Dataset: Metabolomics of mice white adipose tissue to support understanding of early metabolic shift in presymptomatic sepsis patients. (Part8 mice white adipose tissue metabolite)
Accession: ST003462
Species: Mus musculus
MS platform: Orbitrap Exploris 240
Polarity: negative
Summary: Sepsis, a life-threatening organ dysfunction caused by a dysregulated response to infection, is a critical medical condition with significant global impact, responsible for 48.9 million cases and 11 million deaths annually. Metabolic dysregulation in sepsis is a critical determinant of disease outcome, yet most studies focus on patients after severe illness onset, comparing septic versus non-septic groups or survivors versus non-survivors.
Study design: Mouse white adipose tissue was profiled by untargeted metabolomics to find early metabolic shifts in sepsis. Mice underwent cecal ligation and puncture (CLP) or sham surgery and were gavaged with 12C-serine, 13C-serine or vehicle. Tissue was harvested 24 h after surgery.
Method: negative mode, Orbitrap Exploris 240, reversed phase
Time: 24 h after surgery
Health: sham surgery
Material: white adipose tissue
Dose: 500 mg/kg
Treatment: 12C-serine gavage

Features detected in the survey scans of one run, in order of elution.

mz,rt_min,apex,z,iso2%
195.907,0.63,4.4e4,-,-
216.870,0.63,3.9e4,-,-
208.935,0.63,3.3e4,-,-
218.867,0.63,2.9e4,-,-
141.912,0.65,5.2e4,-,-
255.822,0.65,5.2e4,-,-
315.864,0.68,1.2e5,-,-
119.907,0.69,1.1e5,-,-
85.947,0.69,1.1e5,-,-
197.808,0.69,8.3e4,-,-
163.897,0.69,5.6e4,-,-
227.901,0.69,4.1e4,-,-
130.936,0.69,3.8e4,-,-
159.860,0.69,3.7e4,-,-
173.876,0.69,3.5e4,-,-
232.859,0.69,3.1e4,-,-
107.907,0.69,2.7e4,-,-
242.888,0.75,6.5e4,-,-
469.782,0.77,2.7e4,-,-
159.894,0.79,4.1e4,-,-
455.786,0.79,3.8e4,-,-
320.864,0.79,3.5e4,-,-
275.919,0.80,6.6e4,-,-
191.867,0.80,3.5e4,-,-
133.907,0.81,1.3e5,-,-
123.878,0.81,1.1e5,-,-
213.873,0.81,1.1e5,-,-
143.884,0.81,1.0e5,-,-
148.879,0.81,8.4e4,-,-
352.853,0.81,7.8e4,-,-
265.890,0.81,7.0e4,-,-
210.879,0.81,6.3e4,-,-
228.846,0.81,6.1e4,-,-
171.879,0.81,4.9e4,-,-
230.843,0.81,4.8e4,-,-
240.872,0.81,4.7e4,-,-
283.856,0.81,4.6e4,-,-
119.907,0.81,4.4e4,-,-
151.897,0.81,4.3e4,-,-
257.857,0.81,2.7e4,-,-
165.844,0.82,7.4e4,-,-
195.811,0.82,7.1e4,-,-
295.882,0.82,2.9e4,-,-
226.901,0.86,8.0e4,-,-
257.819,0.86,5.0e4,-,-
199.805,0.86,4.0e4,-,-
238.875,0.87,1.3e5,-,-
455.759,0.87,4.5e4,-,-
128.871,0.87,2.9e4,-,-
143.910,0.93,2.7e4,-,-
293.885,0.96,7.0e4,-,-
303.913,0.96,6.1e4,-,-
267.848,0.96,3.3e4,-,-
267.887,0.96,2.9e4,-,-
183.848,0.97,3.8e4,-,-
223.840,0.97,2.7e4,-,-
246.965,0.98,4.6e4,-,-
150.983,0.99,6.7e4,-,-
210.950,0.99,6.5e4,-,-
228.960,0.99,6.2e4,-,-
248.904,1.01,1.1e5,-,-
155.910,1.01,6.5e4,-,-
334.793,1.01,3.3e4,-,-
150.876,1.01,3.2e4,-,-
482.811,1.01,3.2e4,-,-
181.907,1.01,2.9e4,-,-
216.871,1.01,2.8e4,-,-
114.918,1.01,2.8e4,-,-
564.829,1.02,1.3e5,-,-
418.894,1.02,1.2e5,-,-
134.875,1.02,1.2e5,-,-
220.909,1.02,9.9e4,-,-
365.884,1.02,9.3e4,-,-
272.959,1.02,8.9e4,-,-
85.947,1.02,7.7e4,-,-
158.908,1.02,6.8e4,-,-
580.802,1.02,6.3e4,-,-
157.863,1.02,6.3e4,-,-
119.908,1.02,6.0e4,-,-
114.989,1.02,5.9e4,-,-
205.936,1.02,5.5e4,-,-
421.841,1.02,5.5e4,-,-
328.894,1.02,5.1e4,-,-
308.907,1.02,5.0e4,-,-
178.865,1.02,4.7e4,-,-
291.884,1.02,4.1e4,-,-
332.796,1.02,4.1e4,-,-
324.881,1.02,3.7e4,-,-
118.966,1.02,3.6e4,-,-
342.825,1.02,3.6e4,-,-
276.896,1.02,3.4e4,-,-
182.860,1.02,3.3e4,-,-
149.937,1.02,3.2e4,-,-
632.818,1.02,2.8e4,-,-
168.836,1.03,1.4e5,-,-
136.872,1.03,1.3e5,-,-
180.862,1.03,6.7e4,-,-
310.857,1.03,4.7e4,-,-
294.880,1.03,4.3e4,-,-
100.904,1.03,2.8e4,-,-
172.830,1.04,1.2e5,1,56
92.920,1.04,3.1e4,-,-
258.916,1.08,1.1e5,-,-
242.944,1.08,9.1e4,-,-
338.989,1.09,2.7e4,-,-
201.071,1.13,1.2e5,-,-
102.934,1.13,1.0e5,-,-
162.835,1.13,6.7e4,-,-
168.043,1.15,1.3e5,-,-
245.753,1.15,7.7e4,-,-
300.049,1.15,5.4e4,-,-
96.960,1.16,1.0e5,-,-
251.787,1.16,4.4e4,-,-
213.873,1.19,1.3e5,-,-
275.824,1.19,1.2e5,-,-
230.843,1.19,1.1e5,-,-
208.837,1.19,1.1e5,-,-
143.884,1.19,1.1e5,-,-
167.841,1.19,1.0e5,-,-
273.827,1.19,9.6e4,-,-
324.094,1.19,6.0e4,-,-
277.821,1.19,4.4e4,-,-
226.824,1.20,1.0e5,-,-
242.887,1.20,8.7e4,-,-
168.887,1.20,7.3e4,-,-
171.879,1.20,6.6e4,-,-
145.881,1.20,6.5e4,-,-
267.848,1.20,6.1e4,-,-
122.894,1.20,5.5e4,-,-
173.876,1.20,5.4e4,-,-
118.051,1.20,5.4e4,-,-
253.827,1.20,4.7e4,-,-
220.845,1.20,3.3e4,-,-
191.855,1.21,1.2e5,-,-
173.104,1.21,1.2e5,-,-
265.851,1.21,1.1e5,-,-
153.900,1.21,9.5e4,-,-
159.879,1.21,7.6e4,-,-
223.840,1.21,5.7e4,-,-
159.869,1.21,5.6e4,-,-
210.867,1.21,4.9e4,-,-
155.897,1.21,4.5e4,-,-
223.849,1.22,1.1e5,-,-
339.838,1.22,1.1e5,-,-
185.845,1.22,1.0e5,-,-
313.950,1.22,9.3e4,-,-
172.830,1.22,8.7e4,-,-
168.836,1.22,8.6e4,-,-
343.892,1.22,8.3e4,-,-
307.915,1.22,5.6e4,-,-
188.942,1.22,5.5e4,-,-
235.942,1.22,5.3e4,-,-
240.855,1.22,5.1e4,-,-
323.979,1.22,4.9e4,-,-
225.846,1.22,3.9e4,-,-
174.829,1.22,3.9e4,-,-
402.026,1.22,3.1e4,-,-
221.852,1.23,1.2e5,-,-
267.944,1.23,1.1e5,-,-
105.017,1.23,1.1e5,-,-
179.056,1.23,9.9e4,-,-
215.033,1.23,9.4e4,-,-
176.979,1.23,7.6e4,-,-
230.883,1.23,7.4e4,-,-
228.886,1.23,7.2e4,-,-
184.879,1.23,6.7e4,-,-
263.853,1.23,6.5e4,-,-
104.021,1.23,6.3e4,-,-
222.985,1.23,6.3e4,-,-
239.911,1.23,6.0e4,-,-
195.904,1.23,5.3e4,-,-
347.928,1.23,4.2e4,-,-
251.002,1.23,3.6e4,-,-
128.035,1.23,3.1e4,-,-
220.855,1.23,2.7e4,-,-
431.833,1.24,1.3e5,-,-
250.782,1.24,1.1e5,-,-
281.794,1.24,1.1e5,-,-
275.784,1.24,1.1e5,-,-
433.830,1.24,9.2e4,-,-
523.769,1.24,7.8e4,-,-
397.853,1.24,7.3e4,-,-
371.732,1.24,6.5e4,-,-
277.811,1.24,6.4e4,-,-
306.968,1.24,5.5e4,-,-
245.971,1.24,3.9e4,-,-
494.753,1.24,3.8e4,-,-
293.738,1.24,3.2e4,-,-
444.643,1.25,1.3e5,-,-
391.708,1.25,1.3e5,-,-
586.689,1.25,1.2e5,-,-
272.835,1.25,1.2e5,-,-
587.690,1.25,1.1e5,-,-
347.758,1.25,1.1e5,-,-
380.714,1.25,9.5e4,-,-
269.780,1.25,9.5e4,-,-
383.676,1.25,9.3e4,-,-
496.755,1.25,8.0e4,-,-
301.770,1.25,7.1e4,-,-
174.865,1.25,7.0e4,-,-
313.788,1.25,6.0e4,-,-
342.718,1.25,5.9e4,-,-
271.777,1.25,5.7e4,-,-
349.755,1.25,5.6e4,-,-
285.751,1.25,5.5e4,-,-
439.693,1.25,5.3e4,-,-
310.753,1.25,5.1e4,-,-
311.781,1.25,4.9e4,-,-
323.816,1.25,4.5e4,-,-
295.780,1.25,4.4e4,-,-
358.701,1.25,4.3e4,-,-
371.745,1.25,3.8e4,-,-
260.811,1.25,3.7e4,-,-
357.786,1.25,3.5e4,-,-
277.781,1.25,3.4e4,-,-
330.794,1.25,3.1e4,-,-
277.973,1.25,2.9e4,-,-
309.801,1.26,1.0e5,-,-
317.833,1.26,7.7e4,-,-
281.806,1.26,7.0e4,-,-
266.764,1.26,4.8e4,-,-
168.875,1.26,4.4e4,-,-
217.809,1.26,2.9e4,-,-
249.808,1.29,1.1e5,-,-
275.880,1.31,4.7e4,-,-
159.894,1.31,3.3e4,-,-
217.851,1.31,3.2e4,-,-
316.801,1.31,2.9e4,-,-
248.904,1.32,4.3e4,-,-
273.910,1.33,8.6e4,-,-
238.875,1.33,7.3e4,-,-
275.907,1.33,6.2e4,-,-
283.856,1.33,6.0e4,-,-
162.893,1.33,5.4e4,-,-
265.890,1.33,4.7e4,-,-
293.885,1.33,4.5e4,-,-
285.853,1.33,3.9e4,-,-
210.879,1.33,3.4e4,-,-
148.879,1.34,6.6e4,-,-
656.715,1.34,4.3e4,1,-
309.887,1.34,3.8e4,-,-
275.918,1.34,2.9e4,-,-
213.910,1.37,1.2e5,-,-
238.911,1.37,8.4e4,-,-
293.921,1.37,6.4e4,-,-
155.884,1.37,4.2e4,-,-
253.879,1.37,3.6e4,-,-
157.881,1.37,2.9e4,-,-
235.962,1.38,1.1e5,-,-
168.836,1.38,8.3e4,-,-
227.931,1.38,6.9e4,-,-
335.888,1.38,6.7e4,-,-
161.004,1.38,5.9e4,-,-
200.933,1.38,5.7e4,-,-
166.029,1.38,5.5e4,-,-
481.818,1.38,4.7e4,-,-
177.933,1.38,4.3e4,-,-
471.789,1.38,3.5e4,-,-
185.947,1.38,3.2e4,-,-
337.888,1.38,2.9e4,-,-
180.879,1.38,2.8e4,-,-
380.885,1.38,2.7e4,-,-
138.907,1.39,1.2e5,-,-
339.838,1.39,1.2e5,1,37
349.868,1.39,1.1e5,-,-
92.920,1.39,7.2e4,-,-
196.941,1.39,7.0e4,-,-
315.085,1.39,6.7e4,-,-
98.907,1.39,6.4e4,-,-
207.009,1.39,6.0e4,-,-
145.941,1.39,5.6e4,-,-
246.955,1.39,5.2e4,-,-
130.875,1.39,5.0e4,-,-
228.960,1.39,4.8e4,-,-
300.039,1.39,4.5e4,-,-
360.082,1.39,4.2e4,-,-
229.937,1.39,3.8e4,-,-
308.864,1.39,3.7e4,-,-
150.983,1.39,3.7e4,-,-
143.952,1.39,3.4e4,-,-
94.917,1.39,3.2e4,-,-
152.979,1.39,3.1e4,-,-
207.919,1.39,3.0e4,-,-
258.916,1.39,2.8e4,-,-
113.989,1.39,2.8e4,-,-
256.955,1.40,1.1e5,-,-
183.848,1.40,1.0e5,-,-
206.103,1.40,9.9e4,-,-
189.858,1.40,9.3e4,-,-
159.869,1.40,6.7e4,-,-
238.858,1.40,6.6e4,-,-
197.940,1.40,6.3e4,-,-
153.900,1.40,5.6e4,-,-
210.950,1.40,4.7e4,-,-
146.082,1.40,4.7e4,-,-
138.860,1.40,4.7e4,-,-
212.882,1.40,3.9e4,-,-
163.929,1.40,3.3e4,-,-
461.015,1.40,2.9e4,-,-
344.866,1.41,9.4e4,-,-
185.845,1.41,6.0e4,-,-
193.877,1.41,5.3e4,-,-
248.887,1.41,4.4e4,-,-
149.887,1.41,3.8e4,-,-
175.942,1.41,2.7e4,-,-
237.924,1.42,8.9e4,-,-
343.995,1.42,8.6e4,1,-
229.892,1.42,6.1e4,-,-
254.976,1.42,6.0e4,-,-
334.838,1.42,5.8e4,-,-
210.884,1.42,5.1e4,-,-
232.764,1.42,3.4e4,-,-
253.843,1.44,3.7e4,-,-
255.840,1.44,3.6e4,-,-
263.872,1.44,2.7e4,-,-
165.844,1.45,9.8e4,-,-
199.805,1.45,7.8e4,-,-
119.907,1.46,3.5e4,-,-
211.831,1.46,3.1e4,-,-
344.948,1.47,5.1e4,-,-
177.845,1.47,4.2e4,-,-
565.048,1.51,3.9e4,-,-
210.879,1.52,5.5e4,-,-
238.875,1.54,1.4e5,-,-
287.926,1.54,6.5e4,-,-
220.909,1.54,6.5e4,-,-
85.946,1.54,6.0e4,-,-
500.785,1.54,4.8e4,-,-
289.923,1.54,4.2e4,-,-
307.984,1.54,4.0e4,-,-
151.897,1.54,3.4e4,-,-
195.907,1.54,2.9e4,-,-
303.913,1.55,1.3e5,-,-
352.853,1.55,1.1e5,1,-
91.912,1.55,1.1e5,-,-
154.947,1.55,1.0e5,-,-
315.864,1.55,1.0e5,-,-
156.895,1.55,9.7e4,-,-
252.916,1.55,9.4e4,-,-
461.795,1.55,9.3e4,1,97
159.894,1.55,9.1e4,-,-
160.893,1.55,8.9e4,-,-
656.715,1.55,8.6e4,-,-
498.785,1.55,7.6e4,-,-
190.888,1.55,7.3e4,-,-
130.062,1.55,7.0e4,-,-
161.894,1.55,6.3e4,-,-
240.872,1.55,5.7e4,-,-
136.902,1.55,5.6e4,-,-
205.936,1.55,5.0e4,-,-
295.882,1.55,4.5e4,-,-
512.794,1.55,4.5e4,-,-
346.865,1.55,4.4e4,-,-
188.888,1.55,4.0e4,-,-
184.890,1.55,4.0e4,-,-
263.866,1.55,3.9e4,-,-
161.926,1.55,3.8e4,-,-
187.889,1.55,3.8e4,-,-
469.781,1.55,3.8e4,-,-
158.893,1.55,3.7e4,-,-
114.918,1.55,3.3e4,-,-
192.890,1.55,3.3e4,-,-
186.888,1.55,3.0e4,-,-
189.889,1.55,2.8e4,-,-
169.945,1.55,2.7e4,-,-
289.937,1.56,1.2e5,-,-
173.009,1.56,8.2e4,-,-
335.942,1.56,8.2e4,-,-
102.934,1.56,7.3e4,-,-
228.993,1.56,5.8e4,-,-
281.905,1.56,5.3e4,-,-
327.910,1.56,4.4e4,-,-
191.020,1.56,3.1e4,-,-
87.009,1.56,2.9e4,-,-
129.019,1.56,2.7e4,-,-
317.881,1.58,1.2e5,-,-
99.009,1.58,5.5e4,-,-
254.015,1.58,4.5e4,-,-
435.867,1.58,3.5e4,-,-
112.988,1.58,3.3e4,-,-
287.002,1.58,3.2e4,-,-
166.018,1.60,3.5e4,-,-
213.873,1.61,1.2e5,-,-
606.074,1.61,4.4e4,-,-
133.014,1.61,3.0e4,-,-
293.885,1.62,1.1e5,-,-
265.890,1.62,8.2e4,-,-
173.926,1.70,1.1e5,-,-
143.884,1.70,9.9e4,-,-
119.908,1.70,8.3e4,-,-
171.879,1.70,5.4e4,-,-
155.910,1.70,4.9e4,-,-
115.921,1.70,3.7e4,-,-
163.897,1.70,3.1e4,-,-
257.857,1.70,3.0e4,-,-
267.887,1.70,2.9e4,-,-
134.895,1.70,2.9e4,-,-
99.926,1.70,2.8e4,-,-
210.884,1.71,4.5e4,-,-
181.907,1.71,2.8e4,-,-
